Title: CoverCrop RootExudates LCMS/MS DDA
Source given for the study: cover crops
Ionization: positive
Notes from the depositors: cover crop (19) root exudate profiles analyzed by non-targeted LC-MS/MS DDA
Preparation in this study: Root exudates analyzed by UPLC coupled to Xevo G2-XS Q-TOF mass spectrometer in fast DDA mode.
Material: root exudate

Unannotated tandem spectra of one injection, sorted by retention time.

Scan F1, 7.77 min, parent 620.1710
149.021 = 16
149.029 = 18
149.036 = 9
150.025 = 6
189.051 = 3
207.065 = 100
208.071 = 51
209.069 = 6
247.094 = 4
265.115 = 13
266.105 = 4
325.065 = 3
406.111 = 3
413.126 = 5
494.291 = 3
526.180 = 3
538.149 = 6
585.409 = 3

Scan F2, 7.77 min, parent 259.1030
91.055 = 23
91.064 = 15
105.070 = 45
128.062 = 25
129.069 = 30
136.934 = 10
142.079 = 52
143.085 = 52
143.094 = 30
144.093 = 10
155.082 = 9
157.103 = 100
158.105 = 11
165.072 = 12
171.122 = 17
185.130 = 14
195.126 = 10
213.127 = 12

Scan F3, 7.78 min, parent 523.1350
149.023 = 6
165.084 = 9
189.071 = 16
207.075 = 16
229.061 = 10
237.082 = 8
241.161 = 6
265.104 = 8
265.115 = 7
269.081 = 12
269.092 = 8
327.124 = 100
328.124 = 10
403.106 = 10
478.251 = 8
482.224 = 7
483.224 = 7
505.324 = 8

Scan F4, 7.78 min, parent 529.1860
149.021 = 20
149.031 = 66
189.055 = 63
189.065 = 12
207.062 = 66
207.076 = 21
247.083 = 12
247.097 = 37
265.114 = 49
297.039 = 30
297.049 = 46
355.084 = 100
395.119 = 13
401.254 = 13
413.110 = 20
413.125 = 69
414.138 = 11
471.170 = 18

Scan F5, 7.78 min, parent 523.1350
81.071 = 6
143.052 = 5
149.028 = 10
181.167 = 14
229.051 = 26
232.077 = 13
303.148 = 10
311.131 = 6
327.124 = 100
328.126 = 11
403.096 = 10
404.116 = 6
420.285 = 5
443.219 = 11
465.173 = 9
466.151 = 5
474.144 = 7
482.239 = 8

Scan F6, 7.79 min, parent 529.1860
149.020 = 20
149.030 = 28
189.048 = 24
189.060 = 100
207.065 = 99
207.075 = 27
247.100 = 22
265.107 = 90
297.029 = 26
297.039 = 36
297.047 = 18
298.046 = 18
355.067 = 36
355.085 = 93
356.085 = 21
357.274 = 21
413.119 = 61
414.122 = 25

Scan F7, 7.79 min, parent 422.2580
88.073 = 3
105.042 = 2
106.085 = 5
149.028 = 9
193.051 = 16
205.109 = 2
230.245 = 2
256.265 = 100
256.276 = 26
257.265 = 17
257.277 = 4
271.122 = 3
274.275 = 13
404.291 = 5
405.225 = 2

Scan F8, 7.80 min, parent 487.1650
113.066 = 7
167.102 = 16
167.110 = 20
167.121 = 8
219.103 = 6
247.057 = 10
281.106 = 12
281.117 = 9
281.130 = 7
315.121 = 100
316.133 = 14
332.120 = 6
367.123 = 7
383.191 = 27
398.281 = 7
427.171 = 17
427.197 = 14
470.298 = 8

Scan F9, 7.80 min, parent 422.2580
149.019 = 6
149.026 = 7
150.030 = 8
175.041 = 4
193.053 = 13
205.100 = 5
230.257 = 5
256.264 = 100
257.269 = 28
271.064 = 5
274.271 = 5
274.292 = 3
277.141 = 4
278.189 = 4
301.107 = 5
335.129 = 5
382.053 = 4
422.258 = 6

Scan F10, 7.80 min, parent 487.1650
140.077 = 9
167.102 = 25
189.017 = 22
247.056 = 14
257.078 = 12
265.113 = 14
281.108 = 13
290.144 = 10
315.122 = 100
316.124 = 21
346.214 = 10
365.123 = 9
367.116 = 13
383.185 = 27
410.341 = 13
427.180 = 16
445.177 = 11
487.167 = 42

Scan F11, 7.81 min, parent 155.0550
72.942 = 6
77.041 = 16
102.043 = 3
113.957 = 3
115.056 = 100
126.046 = 6
126.054 = 5
127.055 = 94
127.067 = 13
128.062 = 96
129.072 = 45
130.072 = 4
141.059 = 3
151.058 = 3
152.061 = 51
152.072 = 15
153.068 = 99
153.078 = 28

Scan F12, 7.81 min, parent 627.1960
129.053 = 2
157.050 = 8
207.067 = 4
215.093 = 100
216.099 = 10
265.102 = 2
413.124 = 2

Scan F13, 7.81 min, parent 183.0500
97.969 = 40
115.054 = 54
115.062 = 43
127.054 = 37
127.060 = 27
128.060 = 32
129.071 = 26
139.059 = 26
140.061 = 15
152.064 = 25
153.069 = 100
153.079 = 43
154.073 = 37
154.082 = 22
155.081 = 39
155.090 = 15
165.083 = 29
168.055 = 22

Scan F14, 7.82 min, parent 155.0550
72.938 = 17
77.038 = 14
78.046 = 4
113.054 = 3
115.054 = 65
115.061 = 21
116.058 = 6
126.045 = 9
127.055 = 98
128.060 = 100
129.069 = 41
130.070 = 6
137.096 = 5
139.053 = 5
141.060 = 5
152.065 = 53
153.067 = 77
153.075 = 65

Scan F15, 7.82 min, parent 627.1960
129.055 = 3
157.049 = 6
207.070 = 2
215.092 = 100
216.092 = 7
413.133 = 2
421.150 = 4

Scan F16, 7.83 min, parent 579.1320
149.024 = 13
189.055 = 9
207.066 = 41
208.072 = 3
247.097 = 4
265.109 = 8
297.039 = 9
355.081 = 49
356.080 = 4
413.124 = 100
414.132 = 21

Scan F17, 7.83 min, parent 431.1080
121.029 = 8
149.023 = 61
149.032 = 16
150.031 = 10
177.055 = 22
189.053 = 6
207.068 = 100
208.069 = 10
208.083 = 10
219.991 = 5
235.097 = 25
265.107 = 9
265.117 = 11
297.036 = 17
297.050 = 15
309.078 = 6
309.093 = 9
355.079 = 12

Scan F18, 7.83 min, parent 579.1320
149.025 = 15
150.034 = 2
189.057 = 6
207.066 = 52
208.067 = 2
208.078 = 2
247.100 = 3
265.106 = 4
297.032 = 2
297.050 = 4
355.083 = 52
356.084 = 8
413.124 = 100
414.126 = 14

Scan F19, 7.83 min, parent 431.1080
121.031 = 5
149.024 = 100
152.135 = 4
177.056 = 13
189.052 = 8
207.067 = 65
235.095 = 26
237.071 = 6
265.107 = 16
289.120 = 4
297.041 = 27
303.077 = 3
303.090 = 4
309.077 = 5
309.088 = 4
311.296 = 4
355.081 = 10
355.096 = 4

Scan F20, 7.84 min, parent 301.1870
95.085 = 8
147.082 = 58
149.095 = 18
156.096 = 9
161.097 = 31
173.097 = 17
175.110 = 57
175.120 = 26
176.114 = 10
187.111 = 28
187.121 = 15
189.126 = 100
189.138 = 24
190.135 = 10
201.128 = 50
202.137 = 10
213.131 = 9
230.196 = 8

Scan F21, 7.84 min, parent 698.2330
149.024 = 14
193.052 = 14
207.063 = 28
207.073 = 20
208.072 = 3
229.147 = 7
251.093 = 100
252.106 = 4
265.109 = 93
266.110 = 12
316.751 = 3
399.110 = 4
413.111 = 3
413.126 = 5
457.160 = 9
466.241 = 4
534.939 = 3
546.232 = 3

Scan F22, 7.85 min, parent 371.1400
114.100 = 9
135.077 = 8
135.104 = 10
145.019 = 8
145.098 = 7
192.147 = 7
222.120 = 7
233.046 = 10
242.163 = 6
271.167 = 12
285.197 = 8
289.114 = 100
289.122 = 32
290.119 = 15
311.224 = 7
313.171 = 8
330.160 = 7
354.182 = 10

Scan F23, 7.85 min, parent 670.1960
215.108 = 41
217.107 = 46
221.169 = 100
265.111 = 35
266.108 = 83
266.123 = 47
267.111 = 66
325.128 = 37
408.351 = 41
453.109 = 54
454.118 = 48
455.132 = 96
456.132 = 58
473.279 = 33
531.774 = 95
613.241 = 39
625.131 = 72
625.350 = 39

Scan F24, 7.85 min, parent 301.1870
95.086 = 18
145.067 = 7
147.082 = 80
149.097 = 19
157.107 = 7
161.096 = 20
162.103 = 8
163.114 = 14
173.094 = 24
175.113 = 62
187.114 = 38
189.128 = 100
190.138 = 10
201.131 = 55
213.126 = 20
213.134 = 7
227.146 = 12
301.186 = 9

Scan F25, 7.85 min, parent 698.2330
149.024 = 22
185.087 = 4
193.051 = 6
207.068 = 46
207.078 = 17
208.069 = 8
251.093 = 100
265.107 = 86
266.118 = 18
413.125 = 6
457.147 = 5
457.163 = 5
458.151 = 9
471.175 = 11
597.279 = 4
605.175 = 4
658.270 = 5
663.210 = 5

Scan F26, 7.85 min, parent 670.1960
133.092 = 56
161.103 = 58
215.090 = 71
216.094 = 100
265.113 = 51
266.117 = 49
267.112 = 61
421.196 = 100
422.918 = 74
446.165 = 96
454.133 = 56
455.108 = 57
456.130 = 52
473.281 = 92
625.128 = 56
630.253 = 60
630.331 = 55
653.246 = 52

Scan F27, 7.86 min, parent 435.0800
149.023 = 14
161.063 = 30
162.060 = 5
170.963 = 4
175.084 = 5
175.129 = 5
189.055 = 16
189.064 = 5
229.039 = 9
229.051 = 17
247.100 = 55
248.099 = 10
269.080 = 4
287.091 = 100
288.098 = 5
293.189 = 5
375.216 = 7
395.170 = 5

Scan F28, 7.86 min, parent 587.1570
149.023 = 32
157.045 = 6
157.052 = 9
189.057 = 14
207.067 = 100
208.072 = 10
215.099 = 8
215.110 = 5
247.093 = 6
265.106 = 24
265.120 = 11
329.138 = 5
355.082 = 43
363.105 = 6
363.128 = 6
413.126 = 74
414.127 = 18
452.245 = 5

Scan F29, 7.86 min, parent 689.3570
133.091 = 3
207.074 = 5
215.090 = 6
243.097 = 3
265.099 = 6
265.115 = 5
293.221 = 3
329.152 = 3
421.144 = 3
448.334 = 3
458.180 = 4
484.727 = 3
531.900 = 3
603.277 = 4
608.246 = 3
672.512 = 3
680.472 = 3
689.367 = 100

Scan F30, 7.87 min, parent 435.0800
161.062 = 29
175.987 = 8
189.053 = 6
207.062 = 10
229.042 = 27
229.053 = 55
230.050 = 11
247.096 = 50
269.081 = 14
287.092 = 100
287.113 = 7
288.090 = 10
288.101 = 17
313.083 = 9
319.099 = 6
342.066 = 6
375.220 = 5
394.075 = 6

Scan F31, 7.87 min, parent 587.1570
129.061 = 5
149.024 = 33
157.051 = 4
157.060 = 7
189.055 = 5
189.066 = 6
207.067 = 100
208.065 = 5
215.091 = 11
247.097 = 9
265.105 = 5
355.078 = 20
355.095 = 6
356.085 = 6
363.105 = 4
413.124 = 81
414.126 = 13
541.175 = 4

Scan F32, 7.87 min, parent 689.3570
133.087 = 7
165.101 = 15
175.143 = 14
191.130 = 8
215.094 = 21
215.103 = 21
265.103 = 9
266.130 = 7
267.119 = 8
307.214 = 14
361.279 = 7
414.123 = 7
495.353 = 8
507.164 = 9
567.916 = 11
670.478 = 7
685.008 = 10
689.349 = 100

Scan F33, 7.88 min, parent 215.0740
93.072 = 3
115.056 = 7
115.065 = 6
116.059 = 4
117.075 = 3
127.054 = 21
128.061 = 8
129.067 = 9
129.074 = 14
130.074 = 11
133.931 = 3
152.068 = 7
153.070 = 62
154.079 = 31
155.086 = 100
156.092 = 25
183.079 = 3
215.074 = 3

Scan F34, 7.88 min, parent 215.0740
77.039 = 6
111.047 = 10
115.056 = 38
127.054 = 9
128.060 = 20
128.070 = 8
129.071 = 12
141.068 = 9
152.060 = 9
153.062 = 8
153.073 = 54
154.074 = 29
154.087 = 21
155.079 = 30
155.087 = 100
156.093 = 7
159.084 = 5
185.101 = 7

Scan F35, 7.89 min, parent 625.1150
71.016 = 57
114.057 = 32
215.103 = 94
229.046 = 44
245.026 = 75
245.044 = 67
265.108 = 100
265.116 = 41
283.025 = 36
301.242 = 45
329.177 = 85
411.051 = 32
419.066 = 40
447.265 = 40
483.230 = 35
500.655 = 44
553.371 = 38
569.203 = 38

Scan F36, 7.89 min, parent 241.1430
81.068 = 23
91.055 = 54
93.072 = 85
95.087 = 62
103.056 = 27
105.072 = 20
117.073 = 18
121.062 = 89
121.070 = 47
159.031 = 44
172.082 = 25
186.092 = 30
194.101 = 19
198.096 = 17
200.104 = 100
200.115 = 35
212.027 = 23
212.107 = 30

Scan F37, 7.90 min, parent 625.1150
171.144 = 48
245.017 = 85
253.139 = 40
257.268 = 54
265.105 = 45
394.082 = 86
419.064 = 52
429.125 = 41
454.186 = 49
477.656 = 46
533.311 = 51
538.151 = 68
543.261 = 67
543.309 = 55
567.303 = 59
579.347 = 100
608.237 = 88
608.282 = 62

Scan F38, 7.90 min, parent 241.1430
77.040 = 18
91.056 = 21
93.067 = 9
95.096 = 10
109.100 = 9
121.063 = 18
121.075 = 17
129.072 = 10
157.084 = 15
157.095 = 21
169.103 = 9
172.075 = 8
186.090 = 9
186.099 = 22
200.108 = 100
209.126 = 15
212.107 = 18
224.144 = 11

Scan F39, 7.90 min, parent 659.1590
149.022 = 17
171.017 = 6
207.066 = 54
229.048 = 100
229.060 = 32
230.053 = 5
265.108 = 87
409.167 = 5
409.204 = 6
417.256 = 6
435.103 = 19
435.120 = 12
436.132 = 5
493.149 = 11
619.292 = 5
620.922 = 5

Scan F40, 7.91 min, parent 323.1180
81.064 = 35
107.093 = 60
109.107 = 35
111.044 = 48
121.954 = 37
133.103 = 80
137.099 = 42
149.029 = 97
177.152 = 35
192.113 = 36
196.140 = 51
198.151 = 39
201.047 = 100
210.037 = 40
222.090 = 39
236.030 = 52
254.104 = 75
309.071 = 32

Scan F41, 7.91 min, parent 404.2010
147.122 = 5
175.114 = 18
203.107 = 83
204.109 = 8
204.120 = 4
207.136 = 5
217.120 = 4
231.106 = 11
235.134 = 45
236.141 = 6
245.117 = 5
263.129 = 100
264.130 = 7
267.158 = 4
267.169 = 4
268.163 = 2
277.144 = 2
295.154 = 8

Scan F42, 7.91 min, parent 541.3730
59.051 = 16
115.077 = 9
117.091 = 100
117.097 = 45
117.105 = 14
129.051 = 17
129.058 = 19
149.020 = 10
175.130 = 14
189.058 = 12
247.132 = 20
335.119 = 15
339.088 = 14
355.078 = 18
355.097 = 10
393.283 = 11
413.124 = 15
465.209 = 12

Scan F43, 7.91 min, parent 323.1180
91.055 = 41
95.085 = 57
97.070 = 39
115.061 = 68
121.034 = 40
142.132 = 40
144.083 = 64
149.022 = 100
150.026 = 75
162.096 = 47
163.113 = 79
169.099 = 43
181.081 = 45
206.122 = 72
207.044 = 48
207.063 = 37
278.214 = 37
306.158 = 48

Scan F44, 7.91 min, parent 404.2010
147.115 = 4
175.114 = 20
203.107 = 60
203.120 = 10
204.106 = 5
204.116 = 10
207.135 = 5
207.144 = 4
213.089 = 3
231.095 = 4
231.107 = 5
235.133 = 35
236.138 = 5
245.116 = 3
263.129 = 100
264.130 = 11
267.162 = 9
295.154 = 5

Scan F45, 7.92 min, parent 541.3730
100.117 = 5
115.082 = 9
117.093 = 100
118.099 = 6
129.051 = 10
149.022 = 6
149.028 = 15
175.133 = 36
190.130 = 10
207.066 = 13
207.073 = 6
233.177 = 9
382.207 = 8
391.200 = 7
426.236 = 6
443.244 = 6
483.133 = 12
514.248 = 9

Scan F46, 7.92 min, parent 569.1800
207.064 = 7
265.107 = 100
266.113 = 8
323.152 = 6
453.119 = 18
511.161 = 12

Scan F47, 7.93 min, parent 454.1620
121.035 = 5
133.027 = 9
149.023 = 51
149.033 = 12
150.027 = 6
164.080 = 5
188.072 = 18
207.067 = 43
208.068 = 6
230.117 = 71
230.128 = 25
231.119 = 6
231.135 = 7
248.127 = 5
288.160 = 23
336.089 = 100
337.082 = 6
337.093 = 15

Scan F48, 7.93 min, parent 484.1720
101.060 = 100
156.064 = 19
156.074 = 18
189.058 = 22
224.797 = 23
247.053 = 59
247.065 = 75
248.064 = 22
260.128 = 30
278.099 = 18
278.135 = 42
394.177 = 23
402.106 = 26
402.121 = 85
402.308 = 19
443.235 = 26
466.214 = 20
466.279 = 20

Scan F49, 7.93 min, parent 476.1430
149.010 = 29
149.022 = 76
149.034 = 27
150.023 = 27
207.063 = 38
229.044 = 78
251.069 = 51
288.154 = 36
288.172 = 100
310.111 = 33
315.177 = 40
328.149 = 55
328.174 = 65
329.161 = 50
359.093 = 53
395.107 = 44
435.108 = 62
435.251 = 36

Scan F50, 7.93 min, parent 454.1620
149.024 = 100
188.071 = 27
206.087 = 10
207.060 = 26
207.070 = 44
226.093 = 5
230.114 = 31
230.124 = 74
231.113 = 6
231.123 = 9
231.138 = 5
253.238 = 12
282.101 = 5
288.164 = 38
297.045 = 12
336.088 = 88
336.099 = 33
337.099 = 12

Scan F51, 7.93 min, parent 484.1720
99.047 = 17
101.061 = 100
156.063 = 9
156.088 = 10
189.132 = 10
204.109 = 10
207.060 = 11
217.136 = 16
219.181 = 10
247.053 = 62
247.069 = 40
247.077 = 10
259.177 = 11
278.138 = 26
403.140 = 22
426.171 = 26
446.734 = 10
466.366 = 11

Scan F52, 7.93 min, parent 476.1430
86.102 = 72
149.022 = 95
150.027 = 50
157.087 = 38
207.063 = 100
209.095 = 83
229.051 = 82
230.120 = 35
288.157 = 37
298.044 = 51
328.154 = 50
377.162 = 36
379.179 = 37
409.199 = 40
415.276 = 45
435.110 = 66
458.226 = 51
458.268 = 37

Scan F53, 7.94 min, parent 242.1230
81.071 = 3
153.078 = 3
167.080 = 3
172.110 = 4
186.090 = 8
198.090 = 4
200.108 = 100
201.111 = 13
209.117 = 7
209.130 = 8
212.109 = 21
213.117 = 3
214.120 = 6
215.125 = 3
215.138 = 3
224.146 = 6
226.133 = 3
227.128 = 3

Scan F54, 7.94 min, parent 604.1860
149.024 = 16
149.035 = 3
207.066 = 100
208.077 = 6
215.093 = 30
277.064 = 3
277.081 = 10
335.123 = 10
355.082 = 15
395.116 = 5
413.126 = 90
413.154 = 5
414.122 = 14
414.141 = 9
421.158 = 6
523.085 = 4
541.168 = 12
587.402 = 3

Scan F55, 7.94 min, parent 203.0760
91.054 = 73
105.069 = 36
105.076 = 46
115.057 = 40
119.084 = 48
119.097 = 20
128.062 = 59
129.073 = 56
135.082 = 19
141.076 = 49
142.078 = 100
143.079 = 25
143.088 = 23
145.071 = 50
157.104 = 36
160.086 = 22
175.119 = 25
203.080 = 27

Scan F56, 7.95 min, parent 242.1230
81.075 = 3
121.103 = 3
157.093 = 3
182.100 = 3
186.087 = 4
186.098 = 6
200.107 = 100
201.106 = 3
201.114 = 11
209.120 = 6
212.110 = 24
213.112 = 4
214.119 = 3
214.127 = 11
224.145 = 4
226.127 = 4
227.073 = 2
227.131 = 4

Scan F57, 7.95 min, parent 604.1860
149.023 = 25
207.067 = 100
208.074 = 20
215.088 = 8
215.098 = 16
216.098 = 9
247.101 = 6
265.104 = 18
283.163 = 5
285.175 = 8
297.046 = 13
335.129 = 6
336.110 = 6
413.123 = 80
421.106 = 5
541.171 = 13
586.395 = 6
587.352 = 6

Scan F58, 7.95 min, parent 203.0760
91.053 = 31
91.059 = 36
105.070 = 68
115.055 = 42
117.072 = 52
119.086 = 46
119.092 = 64
128.063 = 45
129.065 = 21
135.080 = 22
141.071 = 100
142.074 = 64
142.085 = 71
145.066 = 52
160.085 = 20
160.102 = 30
173.102 = 35
175.109 = 19

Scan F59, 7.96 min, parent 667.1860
149.028 = 13
207.067 = 10
208.066 = 5
215.103 = 5
229.049 = 9
265.105 = 100
265.114 = 39
266.115 = 19
287.061 = 8
312.183 = 9
318.223 = 6
453.119 = 10
475.259 = 7
493.112 = 10
527.152 = 8
547.222 = 5
549.542 = 5
632.381 = 7

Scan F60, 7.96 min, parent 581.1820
149.022 = 16
149.029 = 17
189.133 = 10
207.067 = 43
208.072 = 33
209.076 = 15
219.096 = 15
230.066 = 11
237.122 = 8
247.075 = 10
255.086 = 13
356.175 = 10
367.121 = 100
368.134 = 16
385.172 = 14
403.204 = 8
424.230 = 8
486.218 = 7
